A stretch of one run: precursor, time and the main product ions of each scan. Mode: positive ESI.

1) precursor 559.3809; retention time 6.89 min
82.946 57
90.975 119
120.989 92
151.073 59
158.964 182
172.960 64
221.033 66
226.953 59
272.967 59
285.019 73
310.175 67
357.144 71
418.231 69
445.800 85
454.849 92
486.160 92
490.135 81
525.360 76
556.159 62
557.362 113
557.411 123
559.381 999

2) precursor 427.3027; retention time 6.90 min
90.977 562
112.117 33
127.075 48
153.091 44
158.962 204
167.058 32
184.885 46
193.089 34
207.118 45
226.947 180
258.282 34
260.854 33
311.283 36
315.126 63
357.142 30
371.163 26
371.250 38
372.163 43
373.205 33
425.257 34
425.323 62
427.305 999

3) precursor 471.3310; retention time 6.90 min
90.979 34
108.986 44
123.080 57
128.954 231
135.001 45
151.078 48
159.976 69
200.954 468
211.134 53
281.202 45
312.327 49
313.185 63
336.126 43
337.141 47
369.244 59
373.184 54
432.239 58
468.438 29
469.260 69
469.347 92
471.330 999

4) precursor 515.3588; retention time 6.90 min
109.101 51
128.954 87
143.090 51
154.967 51
176.066 60
199.097 71
211.092 48
228.236 55
235.090 53
242.844 52
256.264 582
257.260 56
274.296 53
276.279 62
283.266 258
284.272 141
314.958 63
473.295 61
512.496 174
513.390 122
513.505 130
515.356 999

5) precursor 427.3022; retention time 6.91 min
81.070 27
90.977 383
128.955 27
158.963 227
163.145 40
176.976 35
184.891 54
189.017 24
201.091 27
222.969 30
226.951 106
234.068 27
251.087 27
253.139 38
301.137 38
311.297 26
359.233 25
381.304 27
386.171 26
425.322 52
425.362 30
427.304 999

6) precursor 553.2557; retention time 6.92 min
90.980 169
91.984 92
147.036 95
184.890 101
197.134 110
211.054 79
216.922 167
280.945 81
284.133 104
299.176 106
311.298 201
325.132 110
357.150 101
392.224 88
419.187 289
420.198 83
420.780 90
516.287 113
550.381 81
550.628 652
551.628 350
553.250 999

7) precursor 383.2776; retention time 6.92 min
127.110 58
128.952 37
175.146 47
184.072 43
227.183 61
324.207 30
340.362 48
381.193 51
383.277 999

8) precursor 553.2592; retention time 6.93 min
90.977 190
123.117 75
137.059 77
173.076 88
221.136 63
224.877 61
266.106 66
275.082 74
279.275 86
284.809 66
299.303 77
302.859 91
311.284 90
320.170 82
342.883 68
419.125 70
419.171 127
550.624 398
551.246 82
551.317 63
551.629 249
553.256 999

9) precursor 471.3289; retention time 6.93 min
79.053 48
90.975 47
130.993 65
135.005 44
158.964 105
170.999 40
182.894 60
184.887 32
200.953 613
203.031 52
212.235 60
270.970 52
287.124 40
353.265 48
413.246 41
413.331 54
429.280 50
468.818 53
468.919 48
469.269 93
469.320 154
471.334 999

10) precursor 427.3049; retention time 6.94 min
90.976 501
113.101 29
123.115 41
158.964 301
161.130 41
182.890 29
184.888 78
189.021 42
226.951 196
242.853 44
242.917 41
291.073 28
297.220 36
301.144 26
312.296 31
315.121 33
354.200 33
357.148 38
361.258 30
425.225 39
425.291 86
427.306 999

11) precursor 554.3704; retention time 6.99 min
90.975 148
140.064 82
149.132 72
180.984 74
215.004 87
216.924 241
226.956 208
282.121 78
298.284 117
306.906 89
352.807 119
355.063 89
374.924 80
419.178 115
551.322 76
551.634 307
552.196 87
552.300 89
552.431 70
552.615 132
552.650 84
554.371 999

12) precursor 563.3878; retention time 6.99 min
90.977 112
120.989 96
158.964 836
222.961 87
226.951 749
247.095 61
267.267 61
284.296 82
288.103 70
300.175 73
357.142 91
357.166 80
358.146 103
402.317 66
425.364 66
515.173 61
520.312 65
559.425 70
560.377 140
560.422 320
561.388 270
563.392 999

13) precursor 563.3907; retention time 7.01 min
90.977 729
102.090 86
123.049 119
153.053 79
158.965 924
226.882 138
226.953 993
227.122 73
283.178 82
294.868 125
294.943 94
309.291 109
355.093 88
357.149 75
359.150 96
362.932 102
560.194 102
560.419 219
560.533 144
561.341 111
561.387 343
563.387 999

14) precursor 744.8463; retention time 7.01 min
83.059 79
113.096 38
150.133 42
184.071 257
185.076 41
200.953 999
226.947 153
233.127 64
261.119 38
306.178 40
308.291 40
336.926 419
343.056 40
404.906 63
405.110 40
472.896 48
523.480 46
540.827 47
603.536 70
604.522 45
741.513 59
742.483 67

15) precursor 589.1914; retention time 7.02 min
90.977 428
121.066 136
128.954 272
158.964 295
182.895 367
184.890 291
193.083 178
200.955 140
211.041 204
226.963 185
249.911 174
252.878 571
263.159 148
320.864 295
331.153 216
383.140 159
385.279 148
441.316 193
450.370 136
519.063 163
587.556 144
589.190 999

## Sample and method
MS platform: maXis
Method: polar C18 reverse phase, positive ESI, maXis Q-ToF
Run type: pooled QC
Data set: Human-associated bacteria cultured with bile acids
